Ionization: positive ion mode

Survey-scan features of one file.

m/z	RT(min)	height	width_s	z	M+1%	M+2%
579.557	16.28	3.2e1	7	-	-	-
508.482	16.28	2.4e1	3	-	-	-
675.651	16.28	2.0e1	5	-	-	-
542.562	16.28	1.6e1	6	-	-	-
273.167	16.29	1.8e1	11	-	-	-
702.677	16.29	1.5e1	4	-	-	-
532.485	16.29	1.4e1	3	-	-	-
575.413	16.29	1.4e1	7	-	-	-
618.587	16.30	5.5e1	4	-	-	-
636.630	16.30	5.2e1	8	-	-	-
590.557	16.30	5.0e1	11	-	-	-
635.152	16.30	3.7e1	2	-	-	-
593.573	16.30	3.4e1	13	-	-	-
569.587	16.30	2.7e1	7	-	-	-
623.609	16.30	2.4e1	5	-	-	-
672.643	16.30	2.3e1	8	-	-	-
630.186	16.30	2.1e1	4	-	-	-
570.575	16.30	1.9e1	4	-	-	-
518.463	16.30	1.5e1	7	-	-	-
715.186	16.30	1.5e1	4	-	-	-
408.359	16.30	1.5e1	8	-	-	-
143.960	16.30	3.6e1	21	-	-	-
688.681	16.30	2.5e1	4	-	-	-
541.539	16.30	1.8e1	8	-	-	-
112.090	16.30	1.7e1	4	-	-	-
564.535	16.31	5.9e1	3	-	-	-
650.647	16.31	3.7e1	5	-	-	-
652.666	16.31	3.0e1	6	-	-	-
110.016	16.31	2.4e1	8	-	-	-
473.344	16.31	2.2e1	6	-	-	-
719.537	16.31	1.6e1	5	-	-	-
519.445	16.31	1.5e1	6	-	-	-
696.627	16.31	1.2e1	5	-	-	-
146.979	16.32	4.4e1	8	-	-	-
136.023	16.32	1.9e1	6	-	-	-
602.564	16.33	3.7e1	6	-	-	-
510.494	16.33	3.3e1	5	-	-	-
357.264	16.33	3.3e1	14	-	-	-
532.449	16.34	3.1e1	6	-	-	-
674.643	16.34	3.0e1	5	-	-	-
